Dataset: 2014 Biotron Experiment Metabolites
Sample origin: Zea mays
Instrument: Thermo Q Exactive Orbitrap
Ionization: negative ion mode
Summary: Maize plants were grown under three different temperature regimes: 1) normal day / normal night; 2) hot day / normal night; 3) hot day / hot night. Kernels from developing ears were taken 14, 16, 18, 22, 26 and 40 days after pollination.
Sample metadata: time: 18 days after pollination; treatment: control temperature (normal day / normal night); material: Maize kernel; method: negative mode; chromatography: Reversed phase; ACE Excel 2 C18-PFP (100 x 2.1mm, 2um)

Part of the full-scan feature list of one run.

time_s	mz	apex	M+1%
514	144.0454	3.5e4	-
514	403.1245	3.5e4	-
514	353.0514	8.6e4	-
514	439.0855	3.8e4	-
514	187.0975	4.1e4	-
515	637.1038	9.4e4	32
515	620.0979	4.7e4	25
515	450.1014	1.0e5	-
516	194.9884	1.1e5	-
516	641.0766	6.0e4	35
516	619.0925	1.3e5	-
516	612.1533	1.2e5	29
516	113.0241	8.3e4	-
516	112.9546	3.9e4	-
516	498.1605	3.8e4	-
516	680.1411	3.8e4	33
517	659.0870	3.6e4	38
517	96.9597	2.1e5	-
517	75.0081	1.2e5	-
517	194.9664	3.8e4	-
517	183.9917	3.4e4	-
517	366.1193	2.1e5	20
517	434.1062	5.4e4	-
519	113.1099	3.4e4	-
519	121.0295	8.9e4	-
519	90.9936	4.6e4	-
520	471.2349	8.2e4	37
520	146.9610	1.9e5	-
520	195.0636	1.7e5	11
520	263.0507	7.4e4	-
520	190.9913	7.0e4	-
520	365.1446	4.1e4	-
520	204.0663	3.4e4	-
520	372.0846	4.0e4	-
521	276.0877	3.5e4	-
521	336.1085	9.9e4	-
522	453.1008	9.7e4	26
523	378.9175	3.1e5	-
523	178.9490	1.2e5	-
523	383.0613	8.0e4	-
524	112.9726	7.3e4	-
524	128.9749	6.1e4	-
524	158.9785	2.3e5	15
524	153.0191	1.1e5	-
524	452.1168	6.4e4	-
524	384.1301	2.2e5	22
524	338.1238	1.6e5	20
524	374.1012	3.6e4	-
525	254.9262	1.4e5	-
525	372.9016	8.0e4	-
525	300.9022	7.3e4	-
525	300.9318	3.7e4	-
525	368.8891	5.0e4	-
525	96.9597	2.1e5	-
526	243.9467	8.2e4	-
526	101.0241	7.7e4	-
526	100.0036	6.6e4	-
526	140.9861	5.3e4	-
527	146.9610	2.0e5	-
529	164.9272	2.8e5	-
529	164.9474	1.1e5	-
529	175.9593	1.9e5	-
530	579.1216	4.0e4	-
530	164.0350	3.3e4	-
530	289.0823	1.9e5	18
530	361.2224	7.7e4	-
530	261.1340	4.4e4	-
530	140.9861	4.3e4	-
530	165.0554	4.3e4	-
531	639.1565	6.2e4	37
531	357.0698	5.1e4	24
531	217.1076	4.9e4	-
531	231.9311	8.7e4	-
532	512.1772	1.1e5	22
533	171.0661	3.5e5	11
533	446.9055	1.2e5	-
533	96.9597	2.3e5	-
533	472.2553	9.4e4	26
533	261.0350	3.5e4	-
533	239.0536	5.9e4	-
534	558.1431	6.6e4	25
534	212.9788	3.3e4	-
535	557.1407	2.0e5	-
536	140.9861	4.7e4	-
536	625.1287	4.1e4	40
536	92.0066	2.1e5	-
536	157.0867	5.4e4	-
536	337.1499	3.7e4	-
536	304.9137	1.5e5	-
536	175.0974	4.0e4	-
537	256.0378	8.4e4	12
537	140.9861	4.7e4	-
537	441.1313	3.3e4	-
537	266.0668	1.4e5	17
538	334.0541	5.5e4	18
538	200.1289	6.3e4	-
539	673.3078	5.9e4	37
539	96.9597	2.1e5	-
539	261.1340	1.2e5	12
539	394.8907	9.3e4	-
540	126.9793	1.5e5	-
540	96.9597	2.1e5	-
540	112.9822	1.3e5	-
541	199.0431	2.3e5	12
541	166.9240	1.0e5	-
541	90.9937	5.0e4	-
541	91.0127	5.1e4	-
542	267.0306	3.3e4	-
542	140.9861	5.3e4	-
542	710.1876	4.1e4	67
542	313.1290	4.7e4	-
543	163.0398	7.9e4	12
543	359.1347	3.5e4	-
544	96.9597	2.0e5	-
544	232.9142	1.0e5	-
544	113.0175	5.5e4	-
544	294.9532	3.7e4	-
545	113.0164	4.4e4	-
546	96.9597	2.1e5	-
546	140.9861	5.3e4	-
547	75.0081	1.2e5	-
547	91.0127	4.8e4	-
547	343.1396	3.9e5	20
547	112.9722	6.8e4	-
548	297.1339	3.8e4	-
548	173.0816	6.4e4	-
549	361.2224	1.0e5	26
549	75.0080	9.5e4	-
549	179.0746	6.0e4	-
550	246.9364	4.0e4	-
550	736.2097	6.9e4	-
550	129.0194	4.0e4	-
551	140.9861	5.1e4	-
551	78.9585	3.3e4	-
551	279.1236	5.0e4	22
552	140.9861	5.9e4	-
552	149.0242	5.3e4	-
552	441.1746	6.2e4	23
553	373.1870	1.6e5	21
553	419.1915	8.8e4	17
553	112.9724	6.3e4	-
553	908.2377	8.6e4	51
553	629.1629	6.1e4	73
554	146.9610	1.8e5	-
555	176.9520	4.4e4	-
556	89.0240	2.0e5	-
556	297.1341	4.3e4	-
557	223.0612	1.6e5	-
557	244.9473	3.4e4	-
557	112.9724	7.4e4	-
557	541.1469	4.8e4	30
558	96.9597	2.0e5	-
559	75.0081	1.1e5	-
559	243.1232	3.7e4	-
559	174.9498	3.7e4	-
560	271.0498	4.6e4	-
560	339.0368	3.5e4	-
560	204.0663	5.8e4	-
560	112.9533	5.1e4	-
560	277.0666	1.8e5	12
561	345.0543	6.3e4	-
561	127.0149	1.3e5	-
562	308.9162	3.7e4	-
563	359.1347	1.5e5	-
563	112.9541	5.6e4	-
563	313.1295	7.8e4	20
563	96.9597	1.9e5	-
563	341.1603	6.6e4	28
563	427.1221	4.5e4	24
564	100.0037	7.0e4	-
564	233.0819	4.9e4	-
564	899.2373	3.9e4	42
565	303.0511	2.0e5	13
565	545.1421	5.4e4	31
565	96.9597	1.9e5	-
565	213.0741	8.7e4	11
565	145.0869	2.1e5	9
566	311.9341	4.1e4	-
566	340.2122	3.6e4	-
567	804.7114	7.9e4	107
567	146.9610	1.7e5	-
567	92.0066	2.0e5	-
567	96.9597	1.9e5	-
567	140.9861	6.0e4	-
568	113.0178	5.2e4	-
568	180.9891	1.2e5	-
568	571.1568	6.9e4	32
568	129.0194	4.4e4	-
568	244.9854	4.0e5	-
569	805.7140	3.9e4	-
570	199.0972	6.0e4	-
570	112.9822	1.3e5	-
570	343.1396	4.5e4	-
571	629.1628	7.2e4	53
571	643.1873	5.9e4	31
571	514.8926	4.8e4	-
571	96.9597	2.2e5	-
574	112.9724	5.8e4	-
574	395.2109	1.9e5	21
574	113.0178	5.5e4	-
